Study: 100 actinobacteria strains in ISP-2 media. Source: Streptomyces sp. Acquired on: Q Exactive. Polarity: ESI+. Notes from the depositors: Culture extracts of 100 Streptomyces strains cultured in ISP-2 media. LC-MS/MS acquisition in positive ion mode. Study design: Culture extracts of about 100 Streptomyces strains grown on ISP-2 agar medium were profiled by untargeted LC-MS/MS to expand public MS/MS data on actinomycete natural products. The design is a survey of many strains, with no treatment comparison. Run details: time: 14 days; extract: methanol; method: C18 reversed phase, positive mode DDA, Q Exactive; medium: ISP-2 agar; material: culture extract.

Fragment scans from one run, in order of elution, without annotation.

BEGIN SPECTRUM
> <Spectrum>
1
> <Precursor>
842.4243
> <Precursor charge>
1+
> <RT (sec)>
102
|mz|Int.|
|-----|-----|
|127.0393|20|
|129.0549|5|
|145.0499|36|
|159.0656|8|
|163.0605|100|
|164.0637|4|
|177.0762|70|
|178.0796|3|
END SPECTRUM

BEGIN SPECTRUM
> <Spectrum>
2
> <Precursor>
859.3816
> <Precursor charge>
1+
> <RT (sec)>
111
|mz|Int.|
|-----|-----|
|284.1248|97|
|369.2144|33|
|397.2091|61|
|454.1574|26|
|486.2571|100|
|511.1796|33|
|640.2224|32|
|657.2489|38|
|753.3077|18|
|770.3333|21|
END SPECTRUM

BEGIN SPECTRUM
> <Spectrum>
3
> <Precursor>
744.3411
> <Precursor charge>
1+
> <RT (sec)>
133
|mz|Int.|
|-----|-----|
|183.1498|10|
|217.1189|40|
|300.1201|7|
|314.1355|7|
|326.1719|100|
|327.1753|9|
|332.1457|11|
|349.1874|8|
|528.2308|9|
|542.2834|11|
END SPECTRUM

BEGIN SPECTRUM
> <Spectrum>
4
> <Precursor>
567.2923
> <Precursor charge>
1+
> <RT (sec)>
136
|mz|Int.|
|-----|-----|
|190.1230|4|
|232.1452|2|
|249.1716|11|
|314.1504|3|
|349.1879|100|
|350.1912|10|
END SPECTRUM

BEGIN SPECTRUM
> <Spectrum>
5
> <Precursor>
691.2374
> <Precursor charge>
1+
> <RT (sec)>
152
|mz|Int.|
|-----|-----|
|137.0461|100|
|138.0495|3|
|149.0238|4|
|191.0707|9|
|217.1189|4|
|219.0658|15|
|261.0765|82|
|262.0798|6|
|279.0871|63|
|280.0905|5|
END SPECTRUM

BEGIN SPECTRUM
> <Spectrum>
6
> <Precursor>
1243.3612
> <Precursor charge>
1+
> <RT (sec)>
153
|mz|Int.|
|-----|-----|
|137.0461|100|
|191.0705|4|
|219.0656|7|
|261.0765|50|
|279.0871|89|
|280.0904|7|
|288.1559|12|
|389.2040|4|
|415.1250|11|
|478.2476|3|
END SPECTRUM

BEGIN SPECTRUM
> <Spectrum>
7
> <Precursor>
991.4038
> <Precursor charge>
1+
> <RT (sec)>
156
|mz|Int.|
|-----|-----|
|159.0922|48|
|217.1189|100|
|327.1307|47|
|355.1257|39|
|403.1986|44|
|438.1623|32|
|456.1730|30|
|553.1902|47|
|757.2792|36|
|775.2914|29|
END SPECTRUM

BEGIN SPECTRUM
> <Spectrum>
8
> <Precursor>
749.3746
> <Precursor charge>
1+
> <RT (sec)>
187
|mz|Int.|
|-----|-----|
|136.0761|83|
|229.1553|100|
|231.0983|5|
|235.1448|14|
|241.0827|10|
|259.0932|61|
|376.1512|15|
|404.1462|36|
|422.1568|48|
|475.2190|5|
END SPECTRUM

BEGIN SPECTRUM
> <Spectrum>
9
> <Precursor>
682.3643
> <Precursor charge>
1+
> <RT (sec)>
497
|mz|Int.|
|-----|-----|
|525.1812|25|
|528.1900|8|
|581.2443|100|
|582.2480|19|
|583.2515|9|
|584.2527|23|
|585.2551|7|
|637.3071|44|
|638.3098|8|
|640.3148|6|
END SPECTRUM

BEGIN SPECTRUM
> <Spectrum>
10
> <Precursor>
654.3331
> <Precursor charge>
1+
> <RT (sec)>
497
|mz|Int.|
|-----|-----|
|393.0870|3|
|469.1185|2|
|525.1813|27|
|526.1843|4|
|581.2443|100|
|582.2475|19|
|637.3069|36|
|638.3101|8|
END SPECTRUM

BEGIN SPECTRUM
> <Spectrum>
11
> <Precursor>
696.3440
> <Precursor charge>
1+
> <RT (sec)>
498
|mz|Int.|
|-----|-----|
|393.0871|3|
|469.1187|3|
|525.1812|28|
|526.1849|4|
|581.2443|100|
|582.2477|18|
|637.3070|30|
|638.3103|6|
END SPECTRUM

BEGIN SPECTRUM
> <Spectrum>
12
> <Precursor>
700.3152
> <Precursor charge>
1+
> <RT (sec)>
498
|mz|Int.|
|-----|-----|
|659.2892|100|
|660.2923|22|
|700.3157|17|
END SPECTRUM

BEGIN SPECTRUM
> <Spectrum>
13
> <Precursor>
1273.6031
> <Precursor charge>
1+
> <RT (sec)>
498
|mz|Int.|
|-----|-----|
|469.1186|3|
|525.1815|30|
|581.2444|100|
|582.2487|7|
|637.3069|33|
|638.3044|3|
|1250.9077|2|
END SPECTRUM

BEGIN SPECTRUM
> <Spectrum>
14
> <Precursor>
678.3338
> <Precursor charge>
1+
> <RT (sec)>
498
|mz|Int.|
|-----|-----|
|337.0244|3|
|393.0869|5|
|469.1186|3|
|525.1812|38|
|526.1846|6|
|537.4887|9|
|581.2443|100|
|582.2476|20|
|637.3068|19|
|638.3101|4|
END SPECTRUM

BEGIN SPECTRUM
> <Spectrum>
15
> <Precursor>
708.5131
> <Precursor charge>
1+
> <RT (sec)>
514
|mz|Int.|
|-----|-----|
|439.2044|5|
|495.2672|59|
|496.2703|11|
|551.3298|100|
|552.3327|16|
|567.4989|11|
|607.3927|60|
|608.3954|14|
|663.4557|14|
|664.4614|4|
END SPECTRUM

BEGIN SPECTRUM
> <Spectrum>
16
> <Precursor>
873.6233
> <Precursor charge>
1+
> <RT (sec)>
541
|mz|Int.|
|-----|-----|
|123.0416|2|
|441.2985|85|
|442.3014|10|
|455.3143|100|
|456.3174|13|
|482.3258|3|
|496.3410|3|
END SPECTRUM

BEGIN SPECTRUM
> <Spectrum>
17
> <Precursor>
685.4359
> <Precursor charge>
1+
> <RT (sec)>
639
|mz|Int.|
|-----|-----|
|123.0419|14|
|137.0576|7|
|181.0837|9|
|195.0991|8|
|197.0785|8|
|207.0990|6|
|209.0792|8|
|223.0949|8|
|237.1105|7|
|685.4371|100|
END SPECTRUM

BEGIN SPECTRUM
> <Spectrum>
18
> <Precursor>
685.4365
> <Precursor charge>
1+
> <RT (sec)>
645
|mz|Int.|
|-----|-----|
|120.9663|8|
|123.0421|8|
|137.0577|5|
|158.9645|6|
|164.0088|16|
|226.9521|32|
|523.4733|11|
|538.4921|6|
|545.4553|11|
|685.4377|100|
END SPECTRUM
